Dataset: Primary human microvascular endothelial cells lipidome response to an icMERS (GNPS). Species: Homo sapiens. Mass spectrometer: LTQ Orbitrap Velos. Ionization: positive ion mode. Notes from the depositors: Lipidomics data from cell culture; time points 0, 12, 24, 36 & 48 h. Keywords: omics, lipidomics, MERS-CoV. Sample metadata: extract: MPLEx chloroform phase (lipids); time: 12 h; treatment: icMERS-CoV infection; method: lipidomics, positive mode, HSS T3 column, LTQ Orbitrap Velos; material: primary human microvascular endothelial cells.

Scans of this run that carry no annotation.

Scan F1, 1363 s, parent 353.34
Top: 335.3437	151.1465	336.3087
High: 109.1176	317.3666	123.1307	193.1628	165.1883	137.1195	191.2047	95.1227
Mid: 111.1175	233.2223	309.3483	125.1625	97.1172	127.0945	275.2805

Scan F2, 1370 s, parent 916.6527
Top: 899.6811
High: 309.2830
Mid: 637.3661
Low: 856.6897	353.3156	441.3774

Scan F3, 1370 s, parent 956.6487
Top: 309.2781
Mid: 227.2003	171.1378
Low: 133.0858	99.0437	199.1691

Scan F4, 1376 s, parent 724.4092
Top: 707.5025	715.4861	706.7998
High: 309.2745	689.5020	310.3425	688.3750
Mid: 364.2577	638.4769	637.6069	705.9474	661.5179	716.3052	690.5229	626.6104	561.4606	679.5733	666.4830

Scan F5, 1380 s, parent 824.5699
Top: 807.5891
High: 309.2489
Mid: 806.9505

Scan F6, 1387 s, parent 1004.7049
Top: 987.6393
High: 309.2871
Low: 353.2416	441.3214	485.3569	679.4193	335.2751

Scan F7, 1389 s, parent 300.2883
Top: 300.2892	283.2626
High: 282.2787
Low: 95.0850	239.2365	109.1008	272.2944	270.2781	123.1166	97.1006	137.1324

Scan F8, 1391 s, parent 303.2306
Top: 201.1448
High: 285.2575
Mid: 191.1415	219.1663	149.0416	233.1424
Low: 107.0908	217.1338	177.1684	247.2169	205.2299	163.1427	203.1695	135.0631	215.1739

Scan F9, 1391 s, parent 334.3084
Top: 334.3091
High: 166.1586	180.1743
Mid: 316.2989	141.1271	95.0850	109.1008	194.1535	127.1115	208.1688	123.1165	169.1585	155.1426	222.1846	236.2001	306.3145
Low: 204.1741	124.1117

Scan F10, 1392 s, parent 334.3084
Top: 316.3184
Mid: 194.2061	208.1674	141.1466
Low: 180.2085	166.1483	127.0878	246.2554	234.1126	123.1470	232.2855	317.3417	192.1677	236.2834	206.1973	95.1065	178.1824	306.3727

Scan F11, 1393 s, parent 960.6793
Top: 943.6264
High: 309.2295
Mid: 900.6574
Low: 353.2262	942.4838	441.4131	899.6229	335.3618	635.4293

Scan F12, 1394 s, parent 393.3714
Top: 375.3572
High: 337.0631	376.2743
Mid: 151.1302	109.1015
Low: 123.1231	357.3365	233.2592	193.2318	191.1852	165.1500	338.0244	137.1695	281.1863	347.2364	269.3323	149.0947

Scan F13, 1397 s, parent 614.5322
Top: 502.4474
High: 475.4174
Mid: 596.5125	501.5905	460.4385	503.4216
Low: 597.4687	140.1068	599.5264	476.4074

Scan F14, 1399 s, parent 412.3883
Top: 394.4020
High: 395.3240	376.2855
Mid: 239.0227	141.0193	227.0597	377.3445	356.2242	159.1355	352.3724
Low: 354.3850	367.3246	383.3687	349.3319	370.1447	355.2846	356.9886	338.2516

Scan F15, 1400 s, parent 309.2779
Top: 291.2701
Mid: 165.1430	273.2585	263.2902	183.1534
Low: 207.2520	225.1498	179.1966	109.0924	123.1159	253.1738	137.1106	95.0701	197.1724	97.1318	239.1813	211.2566	251.2274

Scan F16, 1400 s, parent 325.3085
Top: 325.3064
High: 109.1008	123.1165	95.0850
Mid: 137.1322	151.1478	97.1007	111.1164	165.1635	307.2985	135.0802	163.1479	149.1322	121.1010	135.1168	191.1793	289.2890	125.1320

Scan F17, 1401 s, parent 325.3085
Top: 307.2944
High: 289.2856
Mid: 165.1858
Low: 123.1027	151.1442	298.3205	109.0932	191.1607	308.3065	193.1997	95.1056	267.2719	265.2307	269.2039	251.2138	125.0999	279.2729

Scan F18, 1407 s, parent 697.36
Top: 309.2777
High: 310.2812
Low: 133.0856

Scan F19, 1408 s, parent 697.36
Top: 680.5315
High: 679.4940	309.2910
Mid: 310.2969
Low: 639.4446	637.6307	610.5058

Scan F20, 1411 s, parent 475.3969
Top: 475.4016	363.2627	419.1811
Mid: 321.2828	460.3810	364.2175
Low: 403.3678	461.4131	457.3006	209.1158	322.2747	401.2622

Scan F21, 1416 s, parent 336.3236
Top: 319.3148
High: 224.1671	301.3023
Mid: 112.0621
Low: 318.2570	212.1979	226.2034	240.2194	163.0514	184.1763	221.2379	254.2753	280.2391	235.2991

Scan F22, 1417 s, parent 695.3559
Top: 678.6196
High: 686.9830	635.4886	677.7344
Mid: 621.1750
Low: 642.9320	311.3816	594.4677	608.5138	639.5575	683.2076	563.5060	665.3357	577.3589	661.7397	425.1559	632.6266	393.2198

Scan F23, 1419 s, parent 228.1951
Top: 95.0850
High: 109.1007	210.1846	175.1475
Mid: 97.1006	133.1007	123.1164	119.0851	193.1582
Low: 93.0693	147.1163	107.0851	151.1476	137.0958	228.1941	121.1006	149.1322	97.0642

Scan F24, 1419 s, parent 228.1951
Top: 211.1943	193.1770
High: 175.1696
Low: 97.1323

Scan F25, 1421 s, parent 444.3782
Top: 427.3648	426.3658	435.4855
High: 318.1957
Mid: 388.2303	409.4329	389.1645	381.2956	317.2324	237.2199	216.1833
Low: 408.2520	399.3038	236.1726	285.3010	369.4239	123.1201	286.3524

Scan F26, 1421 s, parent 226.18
Top: 226.1797
High: 173.1320
Mid: 209.1531	208.1691	163.1477	191.1425	180.1742
Low: 95.0850	107.0851	198.1848	181.1582	149.1321	131.0852	121.1008	147.1164	93.0693	111.0799	109.1008

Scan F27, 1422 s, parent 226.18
Top: 208.1942
High: 209.1462	173.1604	191.1671

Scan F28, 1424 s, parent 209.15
Top: 191.1488
High: 173.1177
Mid: 149.0519	163.1521	167.0744	95.1148
Low: 192.1543	181.2005	153.1404	111.0258	139.0734	131.1428	107.0965	125.1461	133.0842	109.0533	127.0867

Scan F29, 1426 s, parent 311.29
Top: 293.2926
High: 275.2902
Mid: 191.1954	109.1154	111.1365
Low: 165.1599	177.1673	167.1404	125.1145	255.2310	137.1160	205.2336	265.2898	163.1612	253.3048	237.2724	209.2575	139.1456

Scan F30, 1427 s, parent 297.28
Top: 279.2170
Mid: 261.2468	265.2702	199.1796
Low: 213.2635	227.2710	241.1692	251.1527	177.2180	223.2092	97.1257	171.1869	125.1659	165.1756	139.1337	255.0993	179.1894	111.0555
